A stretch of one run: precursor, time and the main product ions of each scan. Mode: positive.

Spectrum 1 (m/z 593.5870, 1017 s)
226.8991 529
266.9591 500
339.0375 819
339.3398 729
347.1469 999
417.2409 585
435.2404 634
465.9903 851
532.1902 678
546.4286 575

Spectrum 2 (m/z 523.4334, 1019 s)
266.0846 234
295.0218 387
350.8973 260
380.2736 632
387.1468 547
402.1969 28
444.9825 258
447.1471 177
476.9591 999
479.2179 315

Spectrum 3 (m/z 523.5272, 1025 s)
349.0797 178
378.0938 31
418.9910 999
420.3650 468
440.8640 181
451.2093 663
464.1777 716
480.2694 227
504.3174 889
507.1840 551

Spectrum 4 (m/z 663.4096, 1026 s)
269.1548 189
336.0096 459
353.9807 198
495.0969 433
496.0207 215
549.2314 665
551.1987 999
552.1761 426
607.3127 646
608.3353 180

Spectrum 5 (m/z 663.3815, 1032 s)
211.9280 177
336.1323 206
495.1752 564
496.2299 216
549.2377 311
551.2320 999
552.2238 506
607.3329 970
608.4686 195
647.3674 151

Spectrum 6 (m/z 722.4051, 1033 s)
377.0530 107
379.1796 53
397.0417 999
398.0947 164
399.1098 74
493.1170 45
618.2407 47
640.3207 137
641.3620 49
709.9907 53

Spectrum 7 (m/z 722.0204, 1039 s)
397.0577 999
398.0280 102
398.9603 114
451.1475 114
579.4591 93
621.3350 110
640.2390 142
659.8342 95
663.4286 101
674.6041 92

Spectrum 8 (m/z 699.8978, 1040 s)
357.0907 72
424.1394 66
429.1422 309
646.7860 129
653.4600 59
654.2706 80
664.5390 71
680.6590 102
681.5738 112
682.6931 999

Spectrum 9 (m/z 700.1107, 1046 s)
282.1799 104
383.0842 57
429.1196 92
567.0863 123
646.6690 78
664.6049 283
682.2530 62
682.5875 999
683.5316 124
684.9597 67

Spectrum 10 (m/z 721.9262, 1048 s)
324.1154 272
379.1158 222
396.0226 245
397.1121 999
500.3656 252
578.3849 465
585.8687 251
640.3660 280
673.6832 182
701.5220 283

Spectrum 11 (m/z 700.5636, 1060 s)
407.3045 106
429.0669 258
635.4649 121
645.0217 120
662.6787 103
664.4924 260
682.5796 999
683.5067 458
683.7083 127
689.4592 167

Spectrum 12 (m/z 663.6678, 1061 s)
336.0046 198
495.1214 263
496.2839 202
550.1953 143
551.1815 815
551.3315 221
551.8030 143
552.1937 213
607.3076 999
608.3321 204

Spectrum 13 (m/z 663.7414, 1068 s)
319.9594 138
449.0403 160
495.1638 336
496.0498 191
551.2274 999
552.2402 292
563.9601 129
607.3018 944
608.3281 438
644.0283 123

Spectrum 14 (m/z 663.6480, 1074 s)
496.1404 473
543.2321 193
549.0863 219
551.1434 891
551.2852 143
552.2046 467
599.8655 164
606.6185 177
607.2919 999
608.2771 403

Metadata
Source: Fungi
MS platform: amaZon X
Preparation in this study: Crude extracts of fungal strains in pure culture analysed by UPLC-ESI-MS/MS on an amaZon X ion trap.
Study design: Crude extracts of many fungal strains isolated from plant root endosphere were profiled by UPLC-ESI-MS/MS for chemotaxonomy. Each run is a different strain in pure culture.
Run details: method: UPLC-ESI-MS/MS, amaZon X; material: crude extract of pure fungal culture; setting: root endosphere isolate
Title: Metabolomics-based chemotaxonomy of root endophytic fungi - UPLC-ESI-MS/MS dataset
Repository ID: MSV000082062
